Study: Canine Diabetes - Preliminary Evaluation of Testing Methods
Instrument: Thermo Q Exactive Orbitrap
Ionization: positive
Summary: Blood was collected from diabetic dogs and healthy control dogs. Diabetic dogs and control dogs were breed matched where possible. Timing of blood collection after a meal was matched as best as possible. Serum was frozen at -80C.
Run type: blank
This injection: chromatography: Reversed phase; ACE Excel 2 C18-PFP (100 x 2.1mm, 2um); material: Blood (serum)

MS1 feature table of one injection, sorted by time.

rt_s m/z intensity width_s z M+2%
760 70.0125 2.7e5 8 - -
760 82.0221 2.3e5 5 - -
760 217.1036 1.5e5 2 2 -
760 290.2082 3.3e5 2 1 -
760 111.0512 1.6e5 9 - -
760 288.2890 1.2e5 2 1 -
760 335.2184 9.6e4 3 1 -
761 77.9985 9.4e4 4 - -
761 180.1014 5.1e5 2 1 -
761 111.0534 1.2e5 8 - -
761 91.0082 1.6e5 1 - -
761 299.2569 1.7e5 2 - -
761 317.2675 1.0e5 2 - -
762 92.5031 1.6e5 5 - -
762 236.2213 1.4e5 3 - -
762 219.1948 2.0e5 2 - -
762 244.2264 2.1e5 2 - -
762 91.0083 1.9e5 5 - -
762 99.0138 1.8e5 9 - -
762 77.9985 9.5e4 2 - -
763 186.1847 8.9e4 2 - -
764 89.0081 4.2e5 3 - -
764 141.0712 9.5e4 35 - -
764 88.5089 9.4e4 5 - -
765 433.1624 9.2e4 2 - -
765 84.0637 4.4e5 15 - -
765 197.1531 2.1e5 3 1 -
765 415.2109 1.4e5 3 1 -
765 432.2371 1.2e5 2 - -
765 228.6116 1.2e5 2 - -
765 225.1479 1.0e5 3 - -
766 437.1923 2.9e5 2 1 -
766 219.1373 1.2e5 2 2 -
766 228.1237 1.1e5 2 - -
766 299.2571 2.8e5 2 1 -
766 281.2467 2.2e5 2 1 -
766 88.0756 1.9e5 136 - -
767 89.0081 4.5e5 4 - -
767 92.5031 1.5e5 1 - -
767 219.1737 1.3e5 2 - -
767 197.5363 1.7e5 3 2 -
768 99.0138 1.6e5 8 - -
768 77.9985 8.9e4 5 - -
769 183.1740 1.4e5 5 - -
769 70.0124 2.3e5 5 - -
769 70.9910 1.1e5 10 - -
770 89.0081 4.8e5 1 - -
770 92.5031 1.9e5 3 - -
770 214.2523 1.3e5 4 - -
770 90.0084 9.1e4 8 - -
770 88.5089 9.0e4 3 - -
771 227.1999 2.0e5 3 - -
771 110.9887 1.6e5 5 - -
771 249.1819 1.2e5 2 - -
771 89.0081 4.5e5 1 - -
771 77.9985 1.1e5 6 - -
771 92.0062 9.0e4 2 - -
772 227.1634 9.2e4 3 - -
773 199.1688 1.9e5 8 1 -
773 92.5031 1.8e5 6 - -
773 111.0509 1.8e5 3 - -
773 88.5089 9.2e4 1 - -
773 143.1063 9.8e4 8 - -
773 251.1634 1.9e5 3 1 -
773 110.9890 1.8e5 6 - -
774 294.2631 2.6e5 2 1 -
774 277.2365 2.0e5 2 1 -
774 299.2185 1.9e5 2 1 -
774 88.5088 9.9e4 1 - -
774 70.0124 2.2e5 4 - -
775 89.0081 4.9e5 4 - -
775 88.5089 9.7e4 6 - -
775 528.4095 1.3e5 6 - -
776 89.0081 4.8e5 1 - -
776 265.1790 1.1e5 3 - -
776 227.1235 1.6e5 2 2 -
777 229.1213 2.3e5 2 2 -
777 92.5031 1.6e5 1 - -
777 219.1374 5.9e5 2 2 -
777 228.1237 5.2e5 3 2 -
777 185.1531 2.8e5 6 1 -
777 263.2361 9.4e4 2 - -
777 317.2677 5.0e5 2 1 -
777 255.1924 3.2e5 2 1 -
777 339.2497 3.0e5 2 1 -
777 233.2104 2.7e5 2 1 -
777 484.3835 2.2e5 6 1 -
777 335.2780 9.5e4 4 1 -
777 414.2137 8.9e4 2 - -
777 230.2471 8.9e4 3 - -
777 250.2370 9.2e4 2 - -
778 70.0125 2.1e5 1 - -
778 92.5031 1.8e5 1 - -
778 89.0081 5.0e5 4 - -
778 102.0084 9.8e4 4 - -
779 233.1894 3.8e5 2 1 -
779 70.0124 2.1e5 4 - -
779 99.0138 2.0e5 8 - -
779 70.9910 1.1e5 9 - -
780 91.0084 2.1e5 14 - -
780 440.3573 3.2e5 9 1 -
780 110.9897 1.8e5 4 - -
780 227.2000 1.1e5 3 - -
780 111.0540 8.9e4 4 - -
781 250.1179 5.0e5 2 1 -
781 92.5031 1.7e5 4 - -
782 259.1897 2.5e5 2 1 -
782 111.0510 2.0e5 11 - -
782 88.5089 9.5e4 4 - -
783 396.3310 4.4e5 5 1 -
783 70.0124 1.8e5 2 - -
783 401.2864 1.5e5 6 1 -
783 379.3042 8.9e4 5 1 -
783 89.0081 5.1e5 3 - -
783 197.1895 2.1e5 10 1 -
784 77.9985 1.1e5 11 - -
784 84.0637 4.4e5 13 - -
784 70.9910 1.2e5 4 - -
785 92.5031 1.7e5 2 - -
785 211.1687 8.9e4 4 - -
785 89.0081 5.5e5 2 - -
786 84.0637 3.8e5 1 - -
786 335.2780 2.3e5 5 - -
786 110.9901 2.1e5 6 - -
786 357.2602 2.3e5 6 - -
786 352.3047 5.1e5 5 1 -
787 213.1842 1.4e5 3 1 -
787 411.2623 9.5e4 45 - -
787 89.0081 5.8e5 3 - -
787 84.0637 4.1e5 3 - -
787 217.1218 1.2e5 3 - -
787 92.0061 8.9e4 2 - -
788 70.9910 1.2e5 3 - -
788 295.1896 3.5e5 3 - -
788 91.0084 2.2e5 7 - -
788 197.1532 2.2e5 3 1 -
788 484.3835 1.2e5 3 - -
788 313.2341 3.3e5 10 1 -
788 111.0511 1.9e5 4 - -
788 70.0125 1.9e5 12 - -
788 308.2786 4.6e5 6 1 -
789 291.2521 2.9e5 6 - -
789 88.5089 1.0e5 9 - -
789 91.0084 2.3e5 7 - -
789 410.7608 1.7e5 74 - -
789 97.0760 2.4e5 10 - -
790 89.0081 5.1e5 2 - -
790 228.2680 6.0e5 7 1 -
791 89.0081 5.1e5 1 - -
791 92.5031 1.7e5 2 - -
791 70.9910 1.4e5 3 - -
791 111.0510 1.8e5 3 - -
792 440.3571 1.9e5 3 - -
792 269.2082 1.4e5 6 - -
792 89.0081 4.9e5 2 - -
793 247.2259 1.2e5 5 - -
793 199.1687 4.3e5 3 1 -
793 91.0055 1.0e5 6 - -
793 111.0539 1.0e5 2 - -
793 99.0138 1.8e5 29 - -
793 77.9985 1.3e5 17 - -
794 111.1424 1.2e5 2 - -
794 396.3309 2.6e5 4 - -
794 97.5144 2.2e5 105 - -
794 115.0752 1.1e5 3 - -
794 401.2863 9.7e4 3 - -
794 174.9566 9.4e4 149 - -
795 85.0760 1.7e5 3 - -
795 92.0063 8.8e4 4 - -
795 90.0085 9.4e4 14 - -
796 110.9893 2.1e5 10 - -
796 255.2310 8.8e4 3 - -
796 89.0081 5.6e5 4 - -
796 92.5031 2.1e5 6 - -
796 70.0124 1.5e5 1 - -
797 116.5240 3.0e5 89 - -
797 259.1897 8.6e4 3 - -
797 357.2601 1.6e5 3 1 -
798 352.3047 2.9e5 3 1 -
798 111.0507 2.2e5 4 - -
798 425.2780 1.7e5 81 - -
798 112.0488 9.1e4 4 - -
798 335.2780 1.5e5 3 1 -
798 89.0081 6.2e5 2 - -
798 398.7609 1.0e5 64 - -
799 91.0082 2.2e5 1 - -
800 311.1255 1.2e5 3 - -
800 89.0081 5.7e5 2 - -
800 291.2520 2.0e5 4 - -
800 308.2786 3.0e5 4 1 -
801 313.2343 2.2e5 4 1 -
801 267.1712 2.9e5 3 1 -
801 70.0124 1.6e5 5 - -
801 70.9910 1.5e5 12 - -
802 89.0081 5.9e5 5 - -
802 108.0227 1.9e5 98 - -
802 88.5088 1.1e5 10 - -
802 91.0083 2.9e5 1 - -
802 78.9987 9.2e4 53 - -
803 92.0063 1.1e5 3 - -
803 258.2784 2.1e5 3 1 -
803 149.0595 1.1e5 3 - -
803 200.2004 1.7e5 2 - -
803 153.9930 9.7e4 126 - -
804 181.9956 1.1e5 12 2 -
804 91.0083 2.4e5 2 - -
804 207.5009 1.0e5 24 - -
805 70.0125 1.4e5 16 - -
805 110.9899 2.3e5 5 - -
806 130.5330 1.2e5 89 - -
806 269.2087 1.1e5 6 - -
806 401.2864 8.8e4 2 - -
806 85.0760 3.7e5 1 - -
806 396.3310 2.3e5 3 1 -
806 113.0704 1.1e5 1 - -
807 372.3462 9.4e4 3 - -
807 97.0760 2.5e5 10 - -
807 394.3280 1.1e5 3 1 -
807 247.2260 9.7e4 5 - -
808 149.9878 1.0e5 86 - -
808 424.7764 3.0e5 98 - -
809 97.5144 2.0e5 51 - -
809 70.9910 1.3e5 7 - -
809 355.2235 1.2e5 2 - -
810 196.4934 1.2e5 70 - -
810 89.0081 5.9e5 3 - -
810 357.2601 4.9e5 2 1 -
810 335.2780 4.8e5 3 - -
810 211.1688 1.0e5 6 - -
810 85.0760 6.3e5 1 - -
810 193.5035 1.6e5 94 - -
810 82.0221 1.2e5 4 - -
810 88.5088 9.5e4 8 - -
810 249.1840 1.1e5 2 - -
810 110.9886 2.3e5 13 - -
811 77.9985 1.1e5 26 - -
811 103.0863 1.1e5 1 - -
811 92.0064 1.0e5 4 - -
812 113.0704 1.1e5 1 - -
812 85.0760 5.4e5 2 - -
812 167.0334 3.5e5 2 1 -
812 279.1583 6.3e5 2 1 -
812 89.0081 5.9e5 3 - -
812 149.0230 4.1e5 2 1 -
812 91.0084 2.7e5 5 - -
812 70.9910 1.4e5 8 - -
812 300.2888 9.5e4 3 - -
812 97.0760 2.5e5 6 - -
812 282.2783 1.5e5 2 1 -
813 336.3101 8.9e4 2 - -
813 94.0450 4.0e5 1 - -
813 98.5149 1.0e5 3 - -
813 225.1480 1.3e5 2 - -
813 91.0083 2.2e5 1 - -
813 111.0545 1.1e5 10 - -
813 94.0451 4.6e5 3 - -
813 92.5032 2.3e5 15 - -
813 337.1037 2.1e5 2 1 -
814 89.0081 5.7e5 2 - -
814 85.0760 2.5e5 2 - -
814 149.0594 1.5e5 2 - -
814 418.7473 1.1e5 3 - -
814 229.1430 8.7e4 2 - -
815 430.2922 2.1e5 2 1 -
815 499.3132 1.2e5 3 1 -
815 112.0503 9.3e4 15 - -
815 444.3076 4.2e5 3 1 -
815 181.1583 1.5e5 3 - -
815 457.3026 1.3e5 2 - -
815 269.1146 1.2e5 2 - -
815 92.5032 1.9e5 2 - -
815 101.5087 1.6e5 84 - -
815 248.6014 1.2e5 2 - -
816 89.0081 5.5e5 1 - -
816 97.0760 2.8e5 6 - -
816 92.0064 9.1e4 4 - -
817 111.5187 6.2e5 96 - -
817 98.5149 1.0e5 3 - -
817 85.0760 3.3e5 1 - -
817 94.0450 4.6e5 8 - -
817 92.5031 2.1e5 4 - -
817 89.0081 5.7e5 1 - -
817 247.2261 3.5e5 2 1 -
817 82.0221 1.1e5 3 - -
818 269.2081 2.6e5 2 1 -
818 119.0894 9.7e4 94 - -
818 91.0084 2.5e5 3 - -
818 88.5089 1.1e5 2 - -
818 178.9903 9.6e4 5 - -
818 125.5294 1.9e5 79 - -
818 84.0575 9.8e4 3 - -
819 91.0274 1.2e5 14 - -
819 91.0084 2.5e5 4 - -
819 84.0574 8.7e4 1 - -
819 82.0220 8.8e4 2 - -
820 240.2314 1.3e5 10 - -
820 92.0062 9.1e4 3 - -
820 84.0575 8.7e4 1 - -
821 282.2783 1.4e5 3 1 -
821 103.0864 1.4e5 1 - -
821 113.0704 1.3e5 2 - -
821 89.0081 6.5e5 4 1 -
821 223.9877 4.5e5 168 - -
821 156.9903 3.7e5 293 - -
821 92.5031 2.4e5 4 - -
822 110.9900 2.3e5 5 - -
822 111.0530 1.9e5 1 - -
822 70.9910 1.3e5 4 - -
823 114.5161 1.2e5 64 - -
823 82.0221 1.0e5 3 - -
823 98.5149 1.1e5 5 - -
823 84.0576 8.6e4 5 - -
824 70.9910 1.6e5 2 - -
824 211.2052 9.1e4 6 - -
824 92.0061 9.4e4 2 - -
824 94.0451 3.9e5 22 - -
824 82.0220 9.7e4 1 - -
825 89.0081 6.2e5 2 - -
825 85.0760 5.6e5 1 - -
825 113.0704 1.8e5 2 - -
825 103.0864 1.2e5 1 - -
825 297.2417 8.6e4 3 - -
825 111.0539 1.2e5 2 - -
826 780.5464 1.3e5 91 - -
826 111.1419 1.0e5 3 - -
826 110.8967 1.1e5 2 - -
826 110.8991 1.0e5 2 - -
826 325.1423 8.6e4 2 1 -
827 85.0760 4.8e5 2 - -
827 202.5088 1.3e5 63 - -
827 92.0062 1.1e5 2 - -
827 103.0864 9.9e4 1 - -
827 347.1244 8.6e4 2 - -
827 89.0081 5.9e5 2 1 44
827 279.1009 4.1e5 2 1 -
827 92.5031 2.4e5 5 - -
827 251.0695 1.9e5 2 1 -
827 119.0134 1.8e5 87 1 -
827 316.3201 1.2e5 3 1 -
827 267.1946 9.0e4 2 - -
828 70.9910 1.5e5 3 - -
828 804.5497 2.3e5 88 - -
828 84.0575 9.3e4 1 - -
829 111.0508 2.6e5 104 - -
829 92.5031 2.3e5 2 - -
829 420.7472 9.1e4 7 - -
829 85.0760 6.1e5 1 - -
829 92.0064 1.1e5 3 - -
829 111.9871 9.7e4 54 - -
829 184.4851 1.2e5 25 - -
829 89.0081 6.0e5 3 - -
830 85.0760 5.7e5 1 - -
830 204.1378 5.5e5 2 1 -
830 110.9887 2.4e5 13 - -
830 103.0864 1.2e5 1 - -
830 109.0225 6.0e5 13 - -
830 91.0084 2.7e5 9 - -
830 92.5031 2.4e5 2 - -
830 805.5525 1.2e5 80 - -
831 249.0863 1.1e5 2 - -
832 91.0274 8.9e4 1 - -
832 92.0064 8.6e4 2 - -
832 128.1179 1.0e5 1 - -
833 405.2623 1.8e5 2 1 -
833 111.0540 1.5e5 4 - -
833 89.0081 6.3e5 2 - -
833 92.5031 2.5e5 2 - -
833 167.9982 1.8e5 104 - -
833 445.2547 1.7e5 2 1 -
833 102.0658 9.3e4 8 - -
833 371.1004 1.0e5 3 1 -
833 389.1107 3.1e5 2 1 19
833 411.0928 1.8e5 3 1 24
834 70.9910 1.7e5 2 - -
834 406.1376 8.8e4 2 1 -
834 103.0864 1.6e5 1 - -
834 113.0705 2.8e5 1 - -
834 140.0816 1.3e5 1 - -
834 128.1181 1.2e5 1 - -
834 126.1026 8.7e4 1 - -
834 209.1532 5.6e5 3 1 -
834 89.0081 6.1e5 2 - -
834 92.5032 2.1e5 2 - -
835 123.0487 1.7e5 3 - -
836 100.0139 1.7e5 121 - -
836 305.2677 9.4e4 2 - -
836 327.2496 1.1e5 2 - -
837 322.2941 1.4e5 2 - -
837 255.2312 9.1e4 3 - -
837 119.0254 1.5e5 76 - -
837 70.9909 1.4e5 2 - -
838 158.9858 1.5e5 164 - -
838 123.0487 1.4e5 1 - -
838 84.0576 9.2e4 2 - -
838 137.0373 9.2e4 6 - -
839 91.0055 1.3e5 7 - -
839 103.0864 2.3e5 1 - -
839 113.0704 2.2e5 1 - -
839 123.0488 1.8e5 14 - -
839 325.1423 1.2e5 2 - -
